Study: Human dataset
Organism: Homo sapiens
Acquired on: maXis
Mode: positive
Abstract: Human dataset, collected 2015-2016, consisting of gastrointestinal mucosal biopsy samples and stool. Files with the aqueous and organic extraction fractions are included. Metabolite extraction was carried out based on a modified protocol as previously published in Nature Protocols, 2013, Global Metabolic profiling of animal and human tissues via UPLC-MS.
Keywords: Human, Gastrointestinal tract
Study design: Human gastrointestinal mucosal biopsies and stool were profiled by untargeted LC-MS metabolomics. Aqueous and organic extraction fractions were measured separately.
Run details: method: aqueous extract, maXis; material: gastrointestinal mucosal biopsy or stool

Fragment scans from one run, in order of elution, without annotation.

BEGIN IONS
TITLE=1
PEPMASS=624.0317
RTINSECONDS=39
622.029 100
540.005 11
477.987 4
558.013 3
393.970 3
475.992 3
END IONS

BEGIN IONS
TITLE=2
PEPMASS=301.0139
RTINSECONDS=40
186.089 100
185.081 67
221.058 66
108.067 33
204.031 18
187.091 17
223.054 14
107.060 12
159.078 8
219.042 8
170.069 7
222.061 7
169.061 5
206.029 5
184.073 4
168.057 4
109.069 3
156.062 2
224.058 2
108.088 2
136.064 2
END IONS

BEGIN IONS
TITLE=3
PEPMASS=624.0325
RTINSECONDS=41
622.029 100
540.004 12
477.987 4
558.014 4
475.991 3
393.969 3
624.032 2
455.986 2
END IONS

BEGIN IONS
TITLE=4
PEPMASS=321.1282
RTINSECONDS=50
277.093 100
145.015 93
207.054 55
189.043 54
251.079 53
233.071 52
163.027 46
312.837 38
100.990 33
232.869 27
231.052 27
148.059 25
181.040 23
136.061 22
178.070 18
205.035 15
268.887 15
179.033 15
276.967 14
137.067 14
210.862 14
111.075 13
177.041 13
271.932 13
132.092 12
126.982 12
178.159 12
190.045 12
152.058 12
235.940 12
311.822 12
72.062 11
166.918 11
203.087 11
132.957 11
154.942 11
END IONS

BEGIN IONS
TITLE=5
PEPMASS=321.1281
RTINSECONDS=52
145.017 100
207.053 55
277.092 52
233.067 50
189.043 39
136.061 38
251.079 37
189.068 26
164.054 20
250.879 20
268.886 19
181.035 18
187.027 18
163.028 17
100.991 16
148.063 15
312.836 15
224.037 14
252.090 14
249.058 13
236.042 13
135.056 12
190.043 11
178.983 11
262.842 11
161.011 11
67.010 11
194.989 10
180.991 10
220.127 10
267.886 10
213.001 10
236.024 10
125.063 10
147.034 10
134.168 10
END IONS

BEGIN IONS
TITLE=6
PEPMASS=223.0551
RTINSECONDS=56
186.088 100
185.081 70
108.068 63
107.060 32
149.024 26
141.957 15
97.969 13
187.091 13
109.070 13
171.073 13
223.053 12
160.988 11
97.080 10
174.052 10
212.908 10
96.939 10
108.091 9
118.929 9
146.071 9
169.064 9
183.924 9
133.063 8
110.972 8
121.054 8
107.850 8
133.991 8
142.965 8
103.057 8
120.080 8
172.101 8
140.900 8
170.091 8
189.053 8
177.195 7
194.104 7
100.933 7
END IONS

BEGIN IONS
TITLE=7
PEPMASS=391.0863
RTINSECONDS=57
233.067 100
277.094 73
207.051 70
163.026 64
145.017 62
251.075 53
189.042 52
311.164 47
307.137 44
347.187 43
327.160 41
329.176 34
309.148 32
100.991 27
149.023 27
389.245 21
330.181 20
301.864 20
325.144 20
292.054 19
301.236 18
365.190 18
147.995 18
165.046 17
275.075 17
145.044 17
331.901 16
96.980 16
283.100 16
363.919 16
144.087 16
225.067 16
133.035 15
212.146 15
324.346 15
327.210 15
END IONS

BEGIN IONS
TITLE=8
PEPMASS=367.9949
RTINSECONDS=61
321.121 100
277.099 47
233.067 43
189.041 42
251.081 42
145.016 33
322.129 23
207.053 22
136.070 22
235.064 21
134.051 18
340.340 18
335.269 17
339.831 17
178.073 17
148.976 16
238.097 16
130.117 14
259.084 14
84.062 14
145.050 14
339.215 14
101.940 13
205.135 13
306.064 13
295.874 13
219.048 13
244.996 13
319.206 13
187.025 13
308.933 13
237.062 12
129.101 12
147.072 12
176.059 12
204.955 12
END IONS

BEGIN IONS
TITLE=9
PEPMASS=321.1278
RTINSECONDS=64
136.061 100
148.061 40
268.892 28
250.881 27
178.069 25
177.060 24
164.055 20
312.835 20
232.864 19
304.894 18
145.015 18
149.069 16
188.017 16
280.905 15
192.002 14
292.885 14
310.845 14
250.101 13
208.986 13
161.013 13
152.986 12
206.070 12
189.007 12
136.088 12
150.084 12
153.983 12
186.009 12
220.897 11
249.898 11
261.837 11
285.896 11
319.136 11
185.089 11
301.180 11
219.078 10
286.899 10
END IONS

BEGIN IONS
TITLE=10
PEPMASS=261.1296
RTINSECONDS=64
261.129 100
136.061 14
234.072 13
152.043 12
221.121 12
153.043 10
212.033 10
99.057 10
131.926 9
178.929 9
220.079 9
242.142 9
178.032 9
119.033 9
187.022 9
194.024 9
180.908 9
148.058 8
162.913 8
192.995 8
193.933 8
215.867 8
110.072 8
137.064 8
197.029 8
202.909 8
114.946 7
148.932 7
158.979 7
196.003 7
250.875 7
181.898 7
129.988 7
149.027 7
146.976 7
184.938 7
END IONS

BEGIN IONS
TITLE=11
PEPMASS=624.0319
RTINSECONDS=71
622.028 100
540.005 10
477.987 5
558.014 4
393.970 3
475.992 3
455.986 2
624.032 2
END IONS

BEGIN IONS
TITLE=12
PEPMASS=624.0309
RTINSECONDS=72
622.029 100
540.004 11
558.014 4
477.989 4
475.991 3
393.970 3
455.985 2
413.975 2
END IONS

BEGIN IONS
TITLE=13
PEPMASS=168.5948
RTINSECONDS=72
163.016 100
144.069 71
151.017 63
165.012 36
128.050 35
156.062 34
164.016 25
136.009 24
143.058 21
116.963 20
85.036 18
112.117 17
129.057 17
153.012 17
116.047 15
161.088 15
112.013 14
123.072 14
100.022 13
162.010 13
132.963 13
134.977 13
END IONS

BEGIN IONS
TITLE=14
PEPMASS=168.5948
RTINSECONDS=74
163.018 100
153.016 57
165.013 57
144.066 50
151.019 50
156.065 27
134.058 24
117.056 22
162.011 22
128.047 22
145.070 17
114.910 14
116.962 14
140.959 13
143.088 13
158.974 13
115.056 13
164.027 13
146.076 12
112.119 12
127.038 12
134.963 12
135.067 12
96.986 12
126.968 12
END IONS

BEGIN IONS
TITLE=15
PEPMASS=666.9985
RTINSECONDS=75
622.026 100
623.026 15
539.999 12
558.018 8
602.016 6
624.038 6
649.013 5
455.991 5
252.921 4
413.970 4
415.971 4
290.937 4
185.955 3
507.582 3
195.097 3
242.163 3
206.964 3
351.966 3
622.506 3
155.051 3
274.930 3
493.057 3
165.951 3
232.942 3
354.938 3
500.780 3
539.894 3
423.209 3
353.206 3
436.844 3
528.903 3
254.932 3
354.968 3
624.413 3
579.580 3
617.137 3
END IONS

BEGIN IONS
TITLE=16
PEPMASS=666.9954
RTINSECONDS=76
622.026 100
623.028 12
539.999 11
602.026 10
622.116 5
415.971 4
462.760 4
413.977 4
353.951 3
477.985 3
466.410 3
331.946 3
465.552 3
520.010 3
103.039 3
628.975 3
520.362 3
300.749 3
532.961 3
269.995 3
393.968 3
513.875 3
151.916 3
276.994 3
317.177 3
342.404 3
455.988 3
285.870 3
235.867 2
352.128 2
619.173 2
466.801 2
475.991 2
192.016 2
333.950 2
379.422 2
END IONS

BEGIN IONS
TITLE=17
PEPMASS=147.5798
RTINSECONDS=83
144.070 100
128.048 92
145.071 67
116.047 55
117.054 51
85.044 43
98.017 37
130.067 36
136.009 36
99.011 35
112.005 34
118.067 32
134.060 32
111.000 30
82.064 29
117.042 29
139.014 29
123.963 28
133.040 28
140.006 27
127.051 26
143.063 26
142.052 26
102.008 25
138.008 23
112.996 22
END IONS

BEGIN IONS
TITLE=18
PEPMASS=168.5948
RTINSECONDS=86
163.017 100
144.067 79
151.019 56
143.059 45
165.014 43
128.047 36
136.005 21
164.021 20
162.009 20
117.057 19
116.048 18
140.009 16
145.069 16
153.015 15
156.067 14
138.009 14
112.110 12
118.051 11
166.023 10
129.051 10
132.955 10
152.021 9
144.985 9
142.050 9
84.033 9
154.016 9
98.096 8
104.032 7
155.059 7
116.962 7
END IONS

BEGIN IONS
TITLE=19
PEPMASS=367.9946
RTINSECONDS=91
321.121 100
277.096 49
207.054 48
189.043 44
136.060 38
145.016 33
233.069 32
278.095 26
163.027 23
251.080 21
322.115 17
100.988 16
208.058 14
164.054 13
156.127 12
279.106 12
325.134 12
265.948 11
311.180 11
312.809 11
309.150 11
235.067 10
250.895 10
178.073 10
252.078 10
343.008 10
190.049 10
246.935 10
292.956 10
340.850 9
349.819 9
345.139 9
156.992 9
285.961 9
234.087 9
281.085 9
END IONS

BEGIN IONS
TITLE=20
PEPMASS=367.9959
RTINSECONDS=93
321.120 100
233.068 90
251.079 66
277.095 58
207.052 44
189.042 41
163.026 31
322.124 24
135.049 23
136.061 23
145.015 22
278.100 20
100.990 17
171.027 15
252.083 15
259.080 14
225.063 13
208.059 12
234.127 11
249.082 10
325.206 10
145.052 10
221.083 10
121.026 10
188.035 10
308.996 10
295.107 9
142.002 9
164.027 9
320.150 9
337.840 9
137.064 9
149.078 9
274.851 9
323.878 9
162.076 9
END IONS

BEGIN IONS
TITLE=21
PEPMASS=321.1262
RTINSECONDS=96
136.061 100
178.073 42
321.128 40
312.835 36
148.063 34
164.057 33
268.889 30
250.878 28
232.869 23
177.064 20
305.894 17
62.901 13
280.965 12
149.066 12
240.031 11
97.972 10
144.079 10
270.819 10
152.969 10
137.066 10
267.885 10
211.946 9
252.169 9
100.967 9
216.877 9
162.902 9
292.885 9
189.992 9
197.023 9
205.083 9
180.913 9
263.872 9
170.915 9
297.353 9
115.038 9
119.034 9
END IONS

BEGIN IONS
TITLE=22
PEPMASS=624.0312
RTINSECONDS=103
622.029 100
540.004 12
477.988 5
558.015 4
393.970 3
455.985 3
475.992 3
624.032 2
END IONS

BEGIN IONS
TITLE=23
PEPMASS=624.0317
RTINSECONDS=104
622.029 100
540.004 11
477.987 4
558.014 4
475.991 3
393.970 3
455.985 2
413.976 2
END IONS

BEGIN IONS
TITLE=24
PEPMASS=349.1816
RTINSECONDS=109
349.182 100
136.059 14
193.971 5
331.857 5
159.978 5
199.017 5
155.120 4
166.028 4
276.905 4
218.887 4
249.883 4
260.835 4
303.178 4
315.967 4
157.986 4
197.001 4
267.187 4
222.946 4
249.020 4
341.265 4
247.935 4
102.942 3
152.058 3
254.920 3
324.157 3
338.879 3
153.089 3
184.957 3
207.130 3
165.028 3
325.149 3
END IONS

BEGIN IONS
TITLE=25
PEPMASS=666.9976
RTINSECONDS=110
622.027 100
623.026 23
539.998 14
602.022 7
624.029 4
477.986 4
136.063 4
416.976 3
541.010 3
475.983 3
288.944 3
558.013 3
260.052 3
457.975 3
622.164 3
155.956 3
540.103 3
393.971 3
431.249 2
622.422 2
287.941 2
290.057 2
581.990 2
167.936 2
391.249 2
112.047 2
491.734 2
239.234 2
312.887 2
353.954 2
437.127 2
174.115 2
231.044 2
351.952 2
582.027 2
656.972 2
END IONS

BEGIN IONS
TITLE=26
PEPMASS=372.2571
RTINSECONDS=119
136.061 100
366.754 43
178.071 42
246.920 21
149.053 18
177.062 18
307.001 17
176.054 16
247.894 16
277.865 16
185.024 15
314.291 15
304.290 15
135.074 15
275.923 15
97.063 15
148.061 14
323.819 14
179.052 14
206.046 14
290.816 14
222.848 14
355.973 14
212.949 13
277.921 13
352.016 13
315.829 13
END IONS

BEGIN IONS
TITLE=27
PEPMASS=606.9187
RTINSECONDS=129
136.061 100
560.913 21
464.893 15
446.877 15
164.054 13
137.061 12
178.075 12
395.914 12
427.887 12
312.049 10
330.839 10
329.835 10
567.162 9
334.164 9
347.847 9
213.123 9
152.053 8
154.164 8
422.874 8
434.840 8
206.081 8
275.003 8
425.863 8
520.181 8
464.776 8
561.905 8
430.861 8
348.858 8
568.735 8
393.856 7
138.062 7
247.873 7
407.839 7
408.949 7
536.082 7
545.855 7
END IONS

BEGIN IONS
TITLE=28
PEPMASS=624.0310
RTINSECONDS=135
622.029 100
540.004 12
558.014 5
477.988 4
393.969 3
475.991 3
455.986 3
413.976 2
624.032 2
415.970 2
331.952 2
END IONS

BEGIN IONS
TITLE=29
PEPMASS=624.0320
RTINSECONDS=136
622.028 100
540.004 13
477.987 4
558.014 4
393.969 3
455.986 3
475.992 3
415.972 2
END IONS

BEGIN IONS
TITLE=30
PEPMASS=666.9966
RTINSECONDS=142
622.027 100
623.029 13
540.009 11
602.016 10
622.112 7
455.989 5
252.135 5
472.072 5
175.029 5
207.977 4
394.034 4
415.965 4
379.965 4
477.990 4
287.951 4
289.953 4
351.770 4
460.961 4
313.217 4
558.014 4
236.998 4
424.375 4
511.122 4
331.961 4
372.877 4
509.075 3
648.993 3
301.074 3
362.101 3
267.935 3
540.080 3
499.993 3
163.062 3
383.118 3
423.966 3
485.236 3
END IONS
